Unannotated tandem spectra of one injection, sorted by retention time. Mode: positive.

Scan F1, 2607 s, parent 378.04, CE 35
STRONG (above 10% of base peak): 310.05.

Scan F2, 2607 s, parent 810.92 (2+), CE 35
STRONG (above 10% of base peak): 666.08, 679.85, 680.51, 722.63, 736.57, 788.14, 1164.53. WEAK (below 10%): 727.72, 737.46, 793.12, 793.95, 801.72, 994.44, 1065.46, 1066.52, 1165.57, 1221.54, 1222.55.

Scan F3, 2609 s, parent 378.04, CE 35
STRONG (above 10% of base peak): 309.97.

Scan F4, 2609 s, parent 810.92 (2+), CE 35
STRONG (above 10% of base peak): 679.85, 680.50, 722.58, 736.58, 1164.51. WEAK (below 10%): 665.87, 666.51, 727.69, 737.46, 787.89, 788.60, 793.21, 801.66, 994.43, 1065.49, 1066.53, 1165.57, 1221.54, 1222.60.

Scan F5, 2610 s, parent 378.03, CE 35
STRONG (above 10% of base peak): 309.97.

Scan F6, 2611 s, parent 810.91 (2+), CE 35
STRONG (above 10% of base peak): 666.08, 679.78, 680.48, 722.43, 736.59, 788.07, 1164.50. WEAK (below 10%): 723.07, 727.72, 737.47, 792.78, 793.59, 801.70, 994.50, 1065.49, 1066.49, 1165.56, 1221.57, 1222.59.

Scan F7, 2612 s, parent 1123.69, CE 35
STRONG (above 10% of base peak): 1065.61, 1105.64. WEAK (below 10%): 994.56, 1037.63, 1066.56, 1095.64.

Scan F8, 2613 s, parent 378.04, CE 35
STRONG (above 10% of base peak): 309.95.

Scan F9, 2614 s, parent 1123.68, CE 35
STRONG (above 10% of base peak): 1065.62, 1105.64. WEAK (below 10%): 994.57, 1037.66, 1066.61, 1095.65.

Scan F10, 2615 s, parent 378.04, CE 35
STRONG (above 10% of base peak): 309.97.

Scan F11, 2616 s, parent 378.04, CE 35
STRONG (above 10% of base peak): 309.99.

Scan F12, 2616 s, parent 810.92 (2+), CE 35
STRONG (above 10% of base peak): 679.82, 680.45, 736.57, 787.86, 1164.54. WEAK (below 10%): 665.87, 666.52, 722.43, 723.12, 727.65, 737.43, 788.55, 793.23, 994.45, 1065.48, 1066.47, 1165.54, 1221.56, 1222.64.

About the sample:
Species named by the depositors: Eucalyptus camaldulensis
Instrument: LTQ-FT (Thermo Fisher Scientific)
Sample: tissue: leaf; isolate: KDRI2022_SE32_EC0001; organism: Eucalyptus camaldulensis
Project: Eucalyptus camaldulensis leaf metabolite analysis
Accession: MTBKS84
